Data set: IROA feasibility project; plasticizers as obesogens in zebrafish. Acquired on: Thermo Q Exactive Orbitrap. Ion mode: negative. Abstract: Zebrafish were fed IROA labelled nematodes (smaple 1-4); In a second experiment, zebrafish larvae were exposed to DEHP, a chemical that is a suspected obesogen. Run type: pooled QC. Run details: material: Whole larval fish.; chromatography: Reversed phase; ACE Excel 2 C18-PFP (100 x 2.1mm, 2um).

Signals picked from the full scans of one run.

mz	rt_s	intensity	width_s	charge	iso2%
257.025	45	2.8e4	2	-	-
187.861	45	2.8e4	3	-	-
231.024	45	2.6e4	1	-	-
152.054	45	2.2e4	2	-	-
189.858	45	2.2e4	1	-	-
144.995	45	1.7e4	3	-	-
236.015	45	1.5e4	2	-	-
329.111	45	1.1e5	3	1	-
190.002	45	1.1e5	2	-	-
214.014	45	1.1e5	2	-	-
88.901	45	8.6e4	2	-	-
210.065	45	8.6e4	3	-	-
351.092	45	6.9e4	3	-	-
191.946	45	5.5e4	2	-	-
218.993	45	5.0e4	3	-	-
168.028	45	3.7e4	2	-	-
189.005	45	3.2e4	2	-	-
212.062	45	3.2e4	2	-	-
89.077	45	3.0e4	3	-	-
151.022	45	3.0e4	2	-	-
101.980	45	2.5e4	2	-	-
369.073	45	2.3e4	2	-	-
279.925	45	2.2e4	1	-	-
285.943	45	1.9e4	2	-	-
196.986	45	1.9e4	2	-	-
243.990	45	1.8e4	3	-	-
214.033	46	6.6e4	2	-	-
232.046	46	5.7e4	3	-	-
237.084	46	3.2e4	1	-	-
217.997	46	4.1e4	2	-	-
324.092	46	2.7e4	2	-	-
414.211	46	2.3e4	1	-	-
121.012	46	2.2e4	3	-	-
141.002	46	2.1e4	4	-	-
349.183	46	2.0e4	1	-	-
324.985	46	1.6e4	4	-	-
307.102	46	6.0e4	3	1	-
259.066	46	2.1e4	1	-	-
192.994	46	2.1e4	1	-	-
348.036	46	2.1e4	2	-	-
234.044	46	1.9e4	2	-	-
290.081	46	1.8e4	2	-	-
178.001	46	1.5e4	2	-	-
120.016	46	1.5e4	1	-	-
264.083	46	1.1e5	3	1	-
286.065	46	6.7e4	3	-	-
304.047	46	4.4e4	3	-	-
175.085	46	1.5e4	3	-	-
310.063	47	2.3e4	1	-	-
272.065	47	2.0e4	2	-	-
112.989	47	1.7e4	2	-	-
189.021	47	2.0e4	1	-	-
133.994	47	2.7e4	3	-	-
134.990	47	7.0e4	3	-	-
97.011	47	4.9e4	7	-	-
210.972	47	3.3e4	3	-	-
236.969	47	2.5e4	2	-	-
88.902	48	5.4e4	3	-	-
100.988	48	4.8e4	2	-	-
88.899	48	1.4e5	1	-	-
174.004	48	1.6e4	3	-	-
168.836	48	1.6e4	2	-	-
141.030	48	1.8e4	3	-	-
232.014	48	2.7e4	2	-	-
78.958	48	2.0e4	4	-	-
247.985	48	1.8e4	2	-	-
102.056	48	1.6e4	1	-	-
120.002	49	1.6e4	2	-	-
310.931	49	1.5e4	1	-	-
232.902	49	8.1e4	64	-	-
100.988	49	5.5e4	2	-	-
170.833	49	2.2e4	3	-	-
82.954	49	2.7e4	2	-	-
160.918	49	2.1e4	5	-	-
149.009	50	4.5e4	6	-	-
178.977	50	4.1e4	45	-	-
105.019	50	2.4e4	2	-	-
152.986	50	1.9e4	2	-	-
116.025	50	1.5e4	2	-	-
157.979	50	1.8e4	2	-	-
263.939	50	1.6e4	4	-	-
112.989	50	2.0e4	2	-	-
144.945	50	1.6e4	3	-	-
152.978	51	4.0e4	62	-	-
259.986	51	1.5e4	2	-	-
114.056	51	1.5e4	2	-	-
89.076	51	5.1e4	1	-	-
115.015	51	2.8e4	9	-	-
302.899	51	1.7e4	4	-	-
142.996	51	1.7e4	2	-	-
227.900	51	1.5e4	3	-	-
431.105	51	8.5e4	3	1	-
75.008	51	7.9e4	6	-	-
328.907	51	2.2e4	7	-	-
229.916	52	1.7e4	1	-	-
387.113	52	1.3e5	3	1	-
219.893	52	2.1e4	2	-	-
341.108	52	5.1e4	3	1	-
110.036	52	1.6e4	2	-	-
176.961	52	3.1e4	17	-	-
154.974	52	1.6e4	3	-	-
180.999	52	1.5e4	2	-	-
377.086	53	1.9e4	2	-	-
343.995	53	1.8e4	2	-	-
100.988	53	6.5e4	2	-	-
260.969	53	1.5e4	3	-	-
89.010	53	1.4e5	12	-	-
244.013	53	5.6e4	3	-	-
202.970	53	3.2e4	20	-	-
142.051	53	2.5e4	3	-	-
288.004	53	2.5e4	2	-	-
131.998	53	2.4e4	5	-	-
212.967	53	2.0e4	5	-	-
238.878	53	2.0e4	2	-	-
269.055	53	1.7e4	2	-	-
178.984	54	1.4e5	6	-	-
245.057	54	6.8e4	3	-	-
228.049	54	5.2e4	2	-	-
307.028	54	3.2e4	2	-	-
191.038	54	3.0e4	2	-	-
250.031	54	2.9e4	3	-	-
316.132	54	2.1e4	1	-	-
331.026	54	2.0e4	2	-	-
130.062	54	1.8e4	1	-	-
182.043	54	1.3e5	2	1	-
263.038	54	6.7e4	3	-	-
272.039	54	6.5e4	2	-	-
138.031	54	2.8e4	4	-	-
155.063	54	1.8e4	2	-	-
294.021	54	1.8e4	3	-	-
127.999	54	1.7e4	3	-	-
206.973	54	1.7e4	2	-	-
100.988	54	6.9e4	4	-	-
217.016	54	2.7e4	3	-	-
134.990	54	4.9e4	3	-	-
210.972	54	4.5e4	3	-	-
222.936	54	3.8e4	7	-	-
111.009	54	3.0e4	6	-	-
218.020	54	2.0e4	2	-	-
148.989	54	1.6e4	2	-	-
146.010	54	2.4e4	5	-	-
170.974	54	1.8e4	4	-	-
88.899	55	1.0e5	1	-	-
219.893	55	1.9e4	1	-	-
97.004	55	3.0e4	5	-	-
133.994	55	1.7e4	3	-	-
171.910	55	1.5e4	3	-	-
114.990	55	1.5e4	2	-	-
89.076	55	5.4e4	1	-	-
340.937	55	2.3e4	7	-	-
112.051	56	1.3e5	2	-	-
88.901	56	9.7e4	3	-	-
188.913	56	7.2e4	63	-	-
144.923	56	2.9e4	17	-	-
231.956	56	1.6e4	2	-	-
180.973	56	7.8e4	62	-	-
231.932	57	2.1e4	12	-	-
286.934	57	1.9e4	4	-	-
88.899	57	1.1e5	1	-	-
198.936	57	1.4e5	63	-	-
78.958	57	2.3e4	10	-	-
111.020	57	2.1e4	3	-	-
117.019	57	1.5e4	2	-	-
89.076	57	1.0e5	1	-	-
312.895	58	3.0e4	23	-	-
156.962	58	2.5e4	9	-	-
128.959	58	1.6e4	2	-	-
229.963	59	1.7e4	2	-	-
290.933	59	1.5e4	2	-	-
190.928	59	1.1e5	63	-	-
196.921	59	6.4e4	63	-	-
88.899	59	1.0e5	1	-	-
256.902	59	2.2e4	2	-	-
199.981	59	1.6e4	1	-	-
100.988	60	6.2e4	6	-	-
137.981	60	1.5e4	3	-	-
310.931	60	1.8e4	7	-	-
170.941	60	3.7e4	58	-	-
118.966	60	1.6e4	3	-	-
89.011	61	1.0e5	3	-	-
374.912	61	1.7e4	7	-	-
171.910	61	1.8e4	1	-	-
212.967	61	2.0e4	4	-	-
246.005	61	2.5e4	2	-	-
113.035	61	2.0e4	2	-	-
131.998	61	1.5e4	2	-	-
156.010	61	1.5e4	1	-	-
88.901	62	9.9e4	1	-	-
202.016	62	4.6e4	2	-	-
298.916	62	3.4e4	6	-	-
357.019	62	3.1e4	2	-	-
365.024	62	2.3e4	3	-	-
401.006	62	2.3e4	2	-	-
418.988	62	1.6e4	1	-	-
379.024	62	6.6e4	2	-	-
132.013	62	6.5e4	3	-	-
394.989	62	5.6e4	2	-	-
350.999	62	5.0e4	3	-	-
148.954	62	4.4e4	60	-	-
210.972	62	4.2e4	2	-	-
